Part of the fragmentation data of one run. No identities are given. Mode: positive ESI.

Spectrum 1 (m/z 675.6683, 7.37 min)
mzs = [338.343,339.344,321.310,303.306,111.116,114.090,184.174,672.499,360.322,237.223,366.902,163.146,167.141,221.221,256.218,673.430,434.841,281.302,437.151,668.455,101.869,191.182]
intensities = [100.0,56.0,13.6,12.2,8.8,7.6,6.9,6.6,5.7,5.5,5.1,4.9,4.9,4.9,4.7,4.7,4.6,4.4,4.4,4.4,4.2,4.2]

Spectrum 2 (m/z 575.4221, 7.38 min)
mzs = [575.426,573.410,361.233,238.906,520.905,235.135,365.809,428.346,293.211,233.125,573.720,226.949,237.018,156.079,322.272,492.287,115.117,214.157,272.708,358.153,572.562,301.177]
intensities = [100.0,19.7,16.2,15.1,10.3,9.6,9.4,9.4,9.2,8.9,8.7,8.5,8.5,8.3,8.3,8.3,8.2,8.2,8.2,8.2,8.2,8.0]

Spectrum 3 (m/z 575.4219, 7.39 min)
mzs = [575.429,235.133,573.396,572.344,573.891,573.435,361.238,292.224,339.172,572.436,141.070,142.941,264.124,343.182,300.204,453.725,215.161,368.112,441.289,573.332,320.859,359.074]
intensities = [100.0,19.6,15.4,14.5,14.5,14.2,12.5,11.2,10.9,10.4,9.7,9.5,9.2,9.2,8.8,8.8,8.5,8.3,8.3,8.3,8.1,8.0]

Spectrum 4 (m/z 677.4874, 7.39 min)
mzs = [677.494,675.487,430.913,338.343,226.956,127.036,111.092,511.002,657.603,121.100,163.149,265.105,299.071,125.134,251.236,472.887,321.318,349.879,147.101,522.250,612.477,674.683]
intensities = [100.0,20.3,14.8,9.2,8.6,8.0,7.9,7.2,7.2,6.9,6.7,6.7,6.6,6.4,6.4,6.4,6.3,6.3,6.2,6.2,6.2,6.2]

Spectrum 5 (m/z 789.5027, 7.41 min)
mzs = [789.510,497.306,226.953,498.305,451.374,787.046,223.132,785.505,786.487,771.452,158.964,313.269,534.285,297.270,657.138,757.532,686.318,197.130,446.894,508.265,773.604,783.537]
intensities = [100.0,27.1,18.9,14.3,12.1,12.0,10.4,9.6,9.4,9.3,8.9,8.9,8.6,8.4,8.3,8.1,7.7,7.6,7.6,7.6,7.6,7.6]

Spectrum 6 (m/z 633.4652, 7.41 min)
mzs = [633.470,226.949,430.917,362.923,631.450,158.963,363.936,498.909,317.208,498.319,630.444,600.469,230.921,630.458,579.478,184.109,271.241,156.075,184.895,381.184,472.947,616.447]
intensities = [100.0,56.5,39.9,31.2,30.3,29.8,16.9,10.9,10.4,9.9,9.7,9.5,9.3,9.0,8.4,8.3,8.3,8.1,8.1,7.7,7.7,7.7]

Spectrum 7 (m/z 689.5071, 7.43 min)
mzs = [689.512,687.449,534.239,600.421,309.193,354.349,174.075,640.960,255.028,352.796,426.150,550.821,605.424,481.363,286.180,491.457,548.055,618.450,315.036,361.324,203.106,388.119]
intensities = [100.0,20.8,19.9,12.7,12.3,12.1,10.0,10.0,9.7,9.7,9.7,9.7,9.7,9.5,9.3,9.3,9.3,9.3,9.1,9.1,8.9,8.9]

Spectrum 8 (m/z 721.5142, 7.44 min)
mzs = [721.519,719.491,447.906,278.734,718.818,441.225,394.172,158.964,425.254,142.061,537.890,561.389,718.582,200.962,301.788,589.489,243.126,467.828,202.981,152.112,231.175,430.911]
intensities = [100.0,7.1,6.7,6.2,6.1,5.7,5.5,5.4,5.4,5.3,5.3,5.2,5.2,5.1,5.1,4.9,4.8,4.8,4.6,4.5,4.4,4.4]

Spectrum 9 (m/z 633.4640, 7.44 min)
mzs = [633.465,226.952,631.451,158.963,362.918,430.917,363.924,498.894,598.412,629.457,317.275,131.012,631.397,630.318,479.334,90.981,175.143,215.084,517.331,404.281,271.119,294.141]
intensities = [100.0,37.8,28.5,21.8,21.7,16.3,9.2,9.2,8.4,7.7,7.0,6.6,6.3,6.1,5.8,5.7,5.5,5.5,5.5,5.4,5.3,5.3]

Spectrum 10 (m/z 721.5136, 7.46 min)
mzs = [719.643,719.967,718.665,447.999,362.996,158.997,230.978,386.316,718.963,567.016,226.995,585.564,717.718,711.286,721.514,685.575,312.958,122.124,595.512,218.962,431.004,603.020]
intensities = [100.0,81.5,79.1,46.8,39.5,38.5,38.5,37.6,36.6,34.2,33.2,31.2,30.3,28.3,28.3,27.8,27.3,26.3,26.3,24.9,24.4,24.4]

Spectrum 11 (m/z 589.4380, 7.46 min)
mzs = [587.547,320.926,388.933,251.180,556.470,156.108,555.982,155.094,456.931,141.077,253.158,475.285,572.585,214.085,568.340,576.860,587.419,227.003,333.321,535.526,552.435,188.108]
intensities = [100.0,28.6,25.2,21.1,19.1,17.7,17.7,16.3,16.0,15.7,15.7,15.7,15.3,15.0,15.0,15.0,15.0,14.6,14.6,14.6,14.6,14.3]

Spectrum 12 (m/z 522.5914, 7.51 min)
mzs = [320.991,184.965,185.961,301.339,520.808,389.012,481.470,172.183,290.045,334.311,520.647,176.160,182.963,227.047,316.879,400.179,454.196,504.708,252.977,520.507,448.394,522.586]
intensities = [100.0,85.7,72.5,63.8,62.6,53.9,53.9,48.3,47.3,47.3,47.3,46.1,43.9,43.9,43.9,43.9,43.9,43.9,41.8,41.8,40.7,40.7]

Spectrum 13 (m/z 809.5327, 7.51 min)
mzs = [721.747,497.513,722.750,569.574,301.215,385.345,373.266,807.865,570.570,791.854,315.239,611.631,227.044,457.387,498.517,641.664,535.564,250.028,679.700,527.537,745.773,559.622]
intensities = [100.0,82.6,62.0,33.4,27.4,26.6,23.4,22.6,21.7,20.4,20.1,20.1,19.8,19.6,19.0,18.8,18.2,17.9,17.7,16.6,16.0,15.8]

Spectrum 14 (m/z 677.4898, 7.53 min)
mzs = [675.757,227.043,127.088,159.030,643.198,643.703,656.780,141.119,674.814,455.045,674.744,649.914,553.496,641.251,367.046,534.477,546.508,371.890,507.336,72.942,190.201,673.656]
intensities = [100.0,46.9,36.0,34.7,31.4,26.8,25.9,24.7,24.7,23.4,23.0,22.2,21.8,21.8,21.3,21.3,21.3,20.9,20.5,20.1,20.1,20.1]

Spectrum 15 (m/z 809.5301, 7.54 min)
mzs = [721.752,497.509,722.751,569.570,373.265,159.035,301.210,806.846,807.880,377.419,317.206,311.386,453.399,181.120,611.626,791.854,498.504,713.736,497.439,680.710,639.659,681.700]
intensities = [100.0,67.1,40.1,37.8,33.5,31.9,30.6,28.6,27.0,26.3,26.0,25.3,24.3,23.3,23.3,22.4,22.0,21.4,21.0,21.0,20.1,19.1]

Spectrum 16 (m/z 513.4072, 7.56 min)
mzs = [510.534,510.791,510.746,511.548,511.536,511.772,359.977,510.362,144.999,469.548,380.992,511.069,159.031,420.800,424.114,495.322,448.041,510.322,440.523,243.042,312.061,486.497]
intensities = [100.0,95.1,93.9,87.8,81.7,81.7,74.3,68.3,65.8,63.4,58.5,57.3,56.1,56.1,56.1,56.1,54.9,54.9,53.7,51.2,51.2,51.2]

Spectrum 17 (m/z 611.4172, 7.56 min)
mzs = [227.049,577.124,593.447,609.601,492.756,546.671,119.139,495.778,171.192,431.049,458.478,548.571,243.028,356.342,609.738,582.155,567.685,568.549,226.969,232.289,504.565,609.892]
intensities = [100.0,88.3,88.3,85.0,83.3,80.0,78.4,76.7,75.0,73.4,71.7,71.7,70.0,70.0,70.0,68.3,66.7,65.0,63.3,63.3,63.3,63.3]

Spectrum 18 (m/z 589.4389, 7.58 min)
mzs = [587.672,522.659,463.491,156.138,586.585,218.165,243.219,464.495,199.178,337.304,186.163,320.999,391.156,474.430,521.816,111.085,554.095,171.133,333.169,514.259,568.591,142.993]
intensities = [100.0,83.3,80.6,61.8,57.6,56.3,51.4,45.9,45.1,42.4,41.7,41.7,41.0,38.2,36.8,35.4,35.4,34.7,34.7,34.7,34.7,34.0]

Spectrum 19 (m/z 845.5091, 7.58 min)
mzs = [543.521,544.512,431.096,227.042,183.192,135.181,223.102,699.097,107.126,231.086,683.762,256.248,609.669,175.229,448.462,171.129,527.039,711.385,269.242,843.897,543.437,637.687]
intensities = [100.0,82.1,41.6,39.1,33.7,31.2,27.2,25.7,24.3,24.3,24.3,23.8,23.8,23.3,23.3,22.3,22.3,22.3,21.8,21.8,20.8,20.8]

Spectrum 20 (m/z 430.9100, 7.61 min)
mzs = [227.045,159.031,428.476,428.907,321.002,352.901,245.027,371.314,381.380,394.442,429.385,363.224,392.322,184.091,109.109,146.154,363.077,228.049]
intensities = [100.0,30.2,15.4,9.0,8.3,8.0,7.7,7.4,7.2,6.8,6.3,5.8,5.8,5.7,5.5,5.5,5.0,4.9]

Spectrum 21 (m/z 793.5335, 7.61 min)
mzs = [791.878,789.853,593.057,252.976,363.076,227.068,491.471,520.507,722.824,203.139,419.421,517.501,310.102,732.694,247.304,505.482,243.180,313.201,336.345,498.519,538.529,790.836]
intensities = [100.0,80.8,71.9,71.2,61.6,53.4,48.6,41.8,41.8,36.3,36.3,36.3,35.6,35.6,34.9,34.9,33.6,33.6,33.6,32.9,32.9,32.9]

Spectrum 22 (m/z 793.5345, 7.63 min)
mzs = [545.533,791.843,491.462,493.477,227.043,703.144,543.534,159.026,423.282,604.955,173.077,757.938,97.068,728.825,283.318,421.045,499.534,726.666,310.383,372.051,679.029,730.836]
intensities = [100.0,83.1,60.5,54.2,47.2,39.4,35.9,35.2,34.5,34.5,33.8,33.8,33.1,32.4,31.7,31.7,31.7,31.7,31.0,31.0,30.3,29.6]

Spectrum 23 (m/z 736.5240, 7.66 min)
mzs = [734.851,159.028,227.044,431.088,733.762,363.073,733.810,499.116,703.149,494.759,129.116,729.029,364.082,605.724,233.291,405.071,567.126,667.707,297.063,671.905,345.277,611.577]
intensities = [100.0,96.6,96.6,89.8,77.3,73.9,72.7,67.0,67.0,65.9,64.8,62.5,59.1,58.0,56.8,56.8,56.8,55.7,54.5,54.5,53.4,51.1]

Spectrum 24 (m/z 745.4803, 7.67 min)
mzs = [227.046,201.041,133.035,492.463,679.781,648.696,308.361,349.298,230.252,226.972,363.078,606.616,401.466,493.482,199.250,240.138,269.020,274.256,495.503,349.380,676.692,443.422]
intensities = [100.0,74.3,58.4,58.4,56.5,53.5,52.5,51.5,50.5,48.5,48.5,48.5,47.5,46.5,45.6,45.6,45.6,45.6,45.6,44.6,44.6,43.6]

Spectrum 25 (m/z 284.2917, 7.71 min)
mzs = [284.295,187.153,200.990,248.878,109.097,172.914,243.883,236.182,194.124,201.097,267.289,210.879,280.121,97.104,146.115,245.879,191.124,215.902,268.282,282.211]
intensities = [100.0,4.2,4.2,3.9,3.4,3.4,3.4,3.3,3.2,3.2,3.1,2.7,2.7,2.7,2.6,2.6,2.5,2.5,2.5,2.5]

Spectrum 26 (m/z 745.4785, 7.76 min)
mzs = [745.487,469.277,517.278,518.282,470.284,285.243,226.954,537.403,239.907,743.511,247.227,201.084,287.305,743.945,173.142,197.083,149.135,522.460,718.296,185.043,391.223,491.258]
intensities = [100.0,14.3,7.7,5.0,4.0,3.5,2.2,1.9,1.7,1.7,1.7,1.6,1.6,1.6,1.5,1.5,1.5,1.5,1.5,1.5,1.5,1.4]

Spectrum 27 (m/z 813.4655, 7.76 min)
mzs = [745.486,746.490,469.279,810.563,470.284,211.209,517.274,226.951,767.468,682.411,682.128,747.497,669.495,341.157,811.532,471.283,274.176,294.941,747.439,810.512,288.237,472.904]
intensities = [100.0,29.6,28.5,26.8,20.3,18.5,17.0,15.7,15.5,13.5,12.9,12.6,12.4,11.8,10.7,10.5,10.2,10.2,10.2,10.2,9.8,9.8]

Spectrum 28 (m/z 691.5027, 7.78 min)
mzs = [691.511,688.550,689.495,524.814,218.916,115.110,624.428,611.413,474.841,379.093,492.300,158.970,629.316,298.273,556.849,333.871,484.849,624.505,282.857,613.467,661.973,688.473]
intensities = [100.0,14.5,14.3,14.0,13.2,12.8,11.5,10.9,10.6,10.2,10.0,9.8,9.8,9.6,9.6,9.4,9.4,9.4,9.1,9.1,9.1,8.9]

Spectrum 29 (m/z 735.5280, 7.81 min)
mzs = [735.533,226.953,733.525,430.917,158.962,669.521,495.587,670.515,732.853,721.767,732.591,192.034,313.854,431.322,296.992,686.407,336.078,270.305,430.971,200.106,243.120,530.317]
intensities = [100.0,23.3,20.1,16.2,14.9,13.6,13.4,13.4,12.4,11.1,9.8,9.2,9.2,9.2,9.0,9.0,8.6,8.2,8.2,8.0,8.0,8.0]

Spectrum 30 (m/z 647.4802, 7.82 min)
mzs = [647.487,612.937,164.922,645.492,226.961,447.911,232.907,588.071,644.482,507.329,533.401,645.466,142.943,352.807,645.446,313.132,239.196,612.408,194.047,158.966,234.909,411.918]
intensities = [100.0,18.7,16.8,16.4,15.1,14.1,13.2,11.5,11.1,10.7,10.1,10.1,9.9,9.7,9.7,9.5,9.4,9.4,9.2,9.0,9.0,8.8]

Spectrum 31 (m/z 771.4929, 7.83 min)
mzs = [499.004,431.007,363.002,227.001,493.373,158.998,635.007,567.007,769.707,767.693,703.010,708.663,519.386,768.706,216.190,768.638,495.395,149.132,232.029,589.596,756.622,186.089]
intensities = [100.0,76.1,74.8,61.2,50.0,46.3,35.8,32.4,28.8,28.5,25.2,23.2,21.2,20.9,19.5,18.2,17.9,17.5,16.5,16.5,16.2,15.9]

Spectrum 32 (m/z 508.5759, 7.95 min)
mzs = [508.581,243.940,226.950,371.176,439.144,490.484,272.334,257.313,306.890,441.299,282.319,430.917,487.803,142.940,338.260,371.227,474.295,505.380,257.269,506.281,417.222,339.326]
intensities = [100.0,14.4,13.8,10.9,9.8,9.7,8.9,8.6,7.8,7.8,7.6,7.6,7.6,7.5,7.5,7.3,7.3,7.3,6.9,6.9,6.7,6.6]

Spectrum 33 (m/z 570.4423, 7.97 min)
mzs = [570.448,226.952,362.927,430.910,294.943,158.964,364.929,214.152,432.918,185.134,386.867,226.252,363.025,173.161,447.061,365.954,422.360,295.126,567.490,317.121,429.271,567.873]
intensities = [100.0,31.3,26.2,17.2,16.2,8.3,7.0,6.4,6.4,5.7,5.1,5.0,5.0,4.9,4.9,4.7,4.7,4.6,4.6,4.4,4.4,4.4]

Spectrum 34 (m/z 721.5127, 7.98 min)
mzs = [719.812,158.962,447.907,622.804,719.492,155.070,718.996,401.281,716.384,717.612,231.118,189.007,299.140,379.919,718.812,475.844,719.871,142.940,527.444,226.854,393.253,591.188]
intensities = [100.0,66.1,51.7,51.7,48.3,46.6,46.6,43.2,42.4,42.4,41.5,40.7,39.8,39.8,39.8,39.0,39.0,38.1,38.1,37.3,37.3,36.4]

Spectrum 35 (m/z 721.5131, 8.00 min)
mzs = [721.519,164.919,718.810,158.959,719.508,226.950,504.879,647.855,227.955,242.927,718.554,407.109,301.159,699.265,327.185,378.887,430.926,657.127,719.665,247.912,402.804,441.130]
intensities = [100.0,17.4,16.3,14.0,14.0,12.7,10.2,10.2,10.0,9.7,9.7,9.3,8.7,8.7,8.5,8.5,8.5,8.5,8.5,8.1,8.1,8.1]

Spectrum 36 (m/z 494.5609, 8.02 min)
mzs = [494.564,226.950,158.967,362.930,471.805,215.093,461.796,491.363,489.812,395.857,90.977,492.573,426.141,325.958,463.282,491.765,111.911,215.785,292.972,299.228,311.162,430.914]
intensities = [100.0,23.1,7.9,2.9,2.6,2.3,2.3,2.3,2.3,2.2,2.1,2.0,1.9,1.9,1.9,1.9,1.8,1.8,1.8,1.8,1.8,1.8]

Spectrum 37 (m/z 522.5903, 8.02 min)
mzs = [522.596,252.876,321.875,320.869,142.940,271.321,388.854,519.293,488.360,520.579,158.957,262.261,519.324,506.463,520.791,462.219,321.847,270.334,360.379,497.133,519.375,385.177]
intensities = [100.0,10.1,7.1,6.6,6.6,6.6,5.5,5.1,4.2,4.2,4.0,4.0,3.9,3.9,3.7,3.6,3.5,3.3,3.3,3.2,3.2,3.1]

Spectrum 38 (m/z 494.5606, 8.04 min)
mzs = [494.566,226.952,158.966,362.927,492.295,457.313,184.893,235.080,451.793,417.323,357.149,492.491,313.872,249.252,455.107,471.793,243.286,455.315,156.075,133.983,274.812,284.217]
intensities = [100.0,13.9,4.6,3.0,3.0,2.2,2.1,2.1,2.0,2.0,1.9,1.9,1.9,1.8,1.8,1.8,1.8,1.8,1.7,1.6,1.6,1.6]

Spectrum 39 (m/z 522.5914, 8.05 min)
mzs = [522.597,320.868,520.586,184.891,388.842,270.318,333.216,488.316,142.939,226.953,460.301,485.796,499.319,520.311,371.161,315.842,386.173,398.193,158.967,203.907,383.674,498.905]
intensities = [100.0,8.2,5.4,5.3,4.9,4.2,4.1,4.0,3.9,3.7,3.7,3.6,3.5,3.4,3.3,3.0,2.9,2.9,2.9,2.9,2.9,2.8]

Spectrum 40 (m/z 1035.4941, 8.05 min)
mzs = [1035.498,226.950,362.922,901.836,158.020,246.045,242.943,536.484,557.318,378.918,967.749,627.310,634.896,388.857,939.244,893.650,216.927,612.363,257.117,431.929,218.916,970.630]
intensities = [100.0,13.7,12.8,10.1,9.6,8.9,8.6,8.6,8.4,8.1,8.1,7.9,7.9,7.6,7.6,7.4,7.3,7.3,7.1,7.1,6.9,6.9]

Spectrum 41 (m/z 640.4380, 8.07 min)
mzs = [640.443,637.420,301.224,505.169,581.625,606.472,283.261,372.292,629.444,636.410,637.985,185.128,638.724,262.973,606.908,621.203,368.875,360.329,371.157,505.885,214.154,265.964]
intensities = [100.0,4.3,3.0,2.9,2.8,2.8,2.8,2.6,2.6,2.5,2.5,2.5,2.5,2.4,2.4,2.4,2.3,2.3,2.3,2.3,2.2,2.1]

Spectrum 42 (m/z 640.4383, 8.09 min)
mzs = [640.445,637.425,638.466,270.242,638.437,638.649,624.636,272.191,553.369,249.874,636.430,500.297,226.955,582.879,637.378,230.006,364.185,372.162,637.955,152.034,340.223,638.427]
intensities = [100.0,4.8,4.4,3.9,3.5,3.1,2.8,2.6,2.4,2.4,2.4,2.3,2.2,2.2,2.2,2.2,2.1,2.1,2.1,2.0,2.0,2.0]

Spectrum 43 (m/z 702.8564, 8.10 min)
mzs = [226.951,430.913,362.928,566.882,158.964,498.900,636.418,699.472,294.938,171.121,227.963,552.438,252.979,268.253,632.503,431.914,702.855,257.222,364.926,235.137,432.920,366.373]
intensities = [100.0,73.1,36.7,34.9,34.5,21.7,20.7,16.9,16.7,11.0,10.4,10.4,9.8,9.8,9.8,9.2,9.0,8.8,8.8,8.6,8.6,8.4]

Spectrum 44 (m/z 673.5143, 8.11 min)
mzs = [673.520,640.451,640.947,226.952,670.421,164.920,666.983,671.472,636.865,669.959,142.943,641.947,184.211,241.197,246.107,112.075,436.943,642.432,125.939,265.977,184.890,399.193]
intensities = [100.0,32.6,18.3,16.3,15.7,12.4,12.4,11.8,11.0,11.0,10.8,10.6,10.4,10.2,10.2,10.0,10.0,10.0,9.8,9.8,9.6,9.6]

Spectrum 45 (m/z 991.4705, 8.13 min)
mzs = [991.475,226.956,989.664,430.926,986.516,619.355,854.862,862.831,454.237,863.544,235.128,888.404,449.060,773.825,842.094,888.273,222.143,692.818,597.926,766.403,987.516,702.864]
intensities = [100.0,9.7,8.1,6.2,5.5,5.3,4.8,4.8,4.5,4.5,4.3,4.3,4.2,4.2,4.2,4.2,4.1,4.1,4.0,4.0,3.9,3.8]

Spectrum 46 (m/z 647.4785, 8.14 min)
mzs = [647.485,226.954,581.463,645.470,158.966,155.072,216.107,430.912,508.256,603.183,169.094,505.326,510.897,627.275,264.266,374.873,401.938,439.263,200.103,343.380,511.874,581.112]
intensities = [100.0,6.6,6.6,4.7,4.1,3.8,3.6,3.4,3.4,3.4,3.3,3.2,3.2,3.2,3.1,3.0,3.0,3.0,3.0,3.0,3.0,3.0]

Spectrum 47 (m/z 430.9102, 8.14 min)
mzs = [226.952,158.965,428.231,429.323,294.940,429.194,158.992,228.960,141.164,109.099,184.893,244.963,428.321,270.867,226.983,227.954,365.109]
intensities = [100.0,15.8,13.4,10.6,8.2,8.1,7.8,7.2,7.0,6.6,6.4,6.0,5.8,5.7,5.4,5.4,5.2]

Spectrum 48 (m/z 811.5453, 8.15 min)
mzs = [811.553,226.948,793.537,497.308,301.091,385.179,809.558,569.326,373.112,570.333,612.362,671.414,745.486,433.344,541.307,202.040,343.048,680.402,809.446,361.101,161.845,340.785]
intensities = [100.0,27.4,22.6,22.0,20.8,20.2,14.7,14.6,13.1,11.9,11.2,10.7,10.6,9.3,9.3,8.9,8.6,8.6,8.6,8.4,8.3,8.3]

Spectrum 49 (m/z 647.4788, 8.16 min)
mzs = [647.486,226.953,645.491,232.910,242.928,442.871,396.352,645.411,645.575,581.474,164.920,588.490,378.901,644.486,645.735,54.992,362.933,438.230,155.064,158.967,252.891,547.362]
intensities = [100.0,4.7,4.4,4.0,3.5,3.2,3.1,3.0,3.0,2.8,2.8,2.7,2.5,2.5,2.5,2.5,2.4,2.3,2.2,2.2,2.2,2.2]

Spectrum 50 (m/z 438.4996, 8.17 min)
mzs = [438.504,392.385,242.285,371.163,270.972,175.030,130.157,370.164,287.994,372.173,418.405,188.121,184.887,214.250,240.268,289.262,393.398,147.115,226.950,316.939,236.994,389.202]
intensities = [100.0,9.0,5.8,5.4,4.9,4.6,4.5,4.5,4.3,4.2,4.2,4.0,3.9,3.9,3.9,3.7,3.5,3.4,3.4,3.4,3.3,3.3]

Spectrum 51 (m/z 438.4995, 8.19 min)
mzs = [438.503,371.164,392.387,435.333,243.293,171.004,157.143,373.164,198.193,151.169,412.194,156.136,300.000,392.833,402.444,385.274,415.657,128.976,406.719,435.297,393.331,234.890]
intensities = [100.0,13.6,5.8,3.6,2.9,2.8,2.5,2.5,2.4,2.4,2.3,2.3,2.3,2.2,2.2,2.1,2.1,2.1,2.1,2.0,1.9,1.8]

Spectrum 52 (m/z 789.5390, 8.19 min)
mzs = [789.548,721.493,142.938,226.949,430.920,182.070,425.299,787.284,677.441,453.079,164.925,602.372,136.117,259.112,446.892,283.268,362.940,389.861,608.483,756.978,785.568,786.341]
intensities = [100.0,18.7,15.6,15.0,14.8,10.8,10.8,10.8,10.6,9.8,9.6,9.4,8.9,8.9,8.9,8.7,8.7,8.7,8.7,8.7,8.7,8.7]

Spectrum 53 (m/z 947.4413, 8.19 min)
mzs = [947.449,226.953,472.903,592.866,681.428,376.084,498.907,859.414,348.294,319.153,731.399,142.936,902.624,911.668,217.126,336.920,638.423,271.240,303.131,242.927,850.163,663.493]
intensities = [100.0,25.6,11.9,10.5,10.0,9.6,9.6,9.6,9.5,8.9,8.8,8.6,8.6,8.6,8.4,8.4,8.4,8.2,8.2,8.1,7.9,7.7]

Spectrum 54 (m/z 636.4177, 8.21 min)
mzs = [636.424,633.467,226.951,430.912,634.477,362.927,158.962,598.408,270.235,431.912,397.203,294.942,570.844,420.208,558.544,578.965,231.199,301.218,488.795,149.016,336.913,599.391]
intensities = [100.0,57.4,48.3,39.5,29.6,18.9,15.2,9.7,9.2,8.9,8.0,7.4,7.2,7.1,6.9,6.9,6.8,6.8,6.7,6.6,6.3,6.1]

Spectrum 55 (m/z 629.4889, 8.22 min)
mzs = [629.494,627.429,158.961,226.949,264.233,627.481,164.892,177.113,231.194,425.127,164.144,533.358,592.449,600.371,565.280,592.343,430.917,185.141,605.071,155.109,492.794,291.203]
intensities = [100.0,11.3,10.7,8.4,8.4,8.3,7.9,7.3,7.3,7.2,7.0,7.0,6.4,6.4,6.3,6.2,6.0,5.7,5.7,5.6,5.6,5.4]

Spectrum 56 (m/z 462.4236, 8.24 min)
mzs = [226.999,158.997,243.990,460.904,460.362,460.409,293.265,306.962,282.340,428.320,131.931,257.011,460.545,205.935,239.152,431.006,249.162,420.081,363.001,386.316,422.238,460.501]
intensities = [100.0,59.0,41.4,40.9,27.5,26.9,23.8,23.8,23.3,23.3,22.3,21.8,21.8,21.2,21.2,21.2,20.7,20.7,19.7,19.2,19.2,19.2]

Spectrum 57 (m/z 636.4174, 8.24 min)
mzs = [226.998,633.602,158.997,363.001,634.601,431.001,499.002,634.554,633.539,432.004,420.290,438.318,396.299,636.420,88.969,605.217,379.280,622.663,155.101,176.145,533.378,632.685]
intensities = [100.0,89.0,68.0,56.5,46.7,38.2,27.9,24.8,18.8,17.6,16.8,16.1,14.7,14.7,13.5,13.2,12.5,12.3,11.8,11.1,11.1,11.1]

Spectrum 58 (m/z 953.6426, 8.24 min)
mzs = [226.996,421.334,159.000,951.793,706.640,422.393,227.248,431.010,510.725,311.199,433.302,514.198,692.946,605.129,295.002,882.075,473.011,951.666,699.616,951.895,189.999,779.249]
intensities = [100.0,25.5,24.3,23.5,21.6,21.2,20.0,20.0,19.2,18.8,18.8,18.4,18.4,18.0,17.6,17.6,17.3,17.3,16.9,16.9,16.5,16.5]

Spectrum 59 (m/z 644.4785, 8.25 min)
mzs = [641.576,642.077,226.996,442.954,641.077,180.100,640.579,243.997,171.107,641.668,166.949,612.072,371.243,334.100,642.576,254.300,611.554,553.925,127.060,404.355,283.310,301.246]
intensities = [100.0,39.3,34.3,33.2,32.9,29.6,28.2,21.8,20.7,19.3,18.6,18.6,18.2,17.5,17.5,17.1,17.1,16.4,16.1,16.1,15.4,15.4]

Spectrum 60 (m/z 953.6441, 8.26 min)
mzs = [227.046,950.084,951.046,243.028,952.063,159.033,476.009,431.098,951.320,505.383,409.015,228.050,951.750,747.793,747.833,819.841,191.912,421.058,186.160,501.133,630.615,503.073]
intensities = [100.0,72.8,57.4,55.5,52.5,50.0,45.7,43.2,42.6,34.6,34.0,32.7,32.1,31.5,31.5,30.9,30.3,30.3,29.6,29.0,29.0,28.4]

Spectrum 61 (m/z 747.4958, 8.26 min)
mzs = [745.833,469.467,493.481,494.492,744.878,569.855,159.033,156.144,227.045,483.424,569.764,745.703,199.176,310.985,745.139,683.780,516.103,235.006,335.380,175.013,215.238,217.008]
intensities = [100.0,42.4,25.3,25.3,22.6,20.1,19.1,17.7,17.7,17.7,17.4,17.4,16.7,16.7,16.7,16.0,15.6,15.3,15.3,14.9,14.9,14.9]

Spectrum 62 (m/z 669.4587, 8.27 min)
mzs = [431.088,227.045,363.068,666.916,666.715,667.707,233.002,662.098,136.178,161.156,654.723,499.117,251.019,538.686,664.215,159.027,493.432,667.271,667.770,297.159,640.142,600.523]
intensities = [100.0,88.6,48.9,38.1,36.4,36.4,35.8,33.0,31.8,30.1,30.1,29.0,28.4,27.3,27.3,25.6,25.0,24.4,24.4,23.9,23.9,23.3]

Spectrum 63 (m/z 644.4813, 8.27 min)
mzs = [641.711,641.213,642.765,640.711,612.176,642.209,611.687,642.709,247.310,141.114,227.049,582.559,590.667,166.192,224.189,597.187,632.756,159.028,180.139,351.034,418.384,499.103]
intensities = [100.0,64.2,39.6,39.2,38.7,37.7,33.0,33.0,29.2,26.9,26.4,23.6,23.6,22.6,22.6,22.6,22.6,21.7,21.7,21.7,21.2,21.2]

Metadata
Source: Cyanobacteria
MS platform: maXis
Preparation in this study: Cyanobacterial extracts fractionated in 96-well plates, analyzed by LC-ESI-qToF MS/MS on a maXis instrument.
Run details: method: LC-ESI-qToF MS/MS, maXis
Title: Cyanobacteria
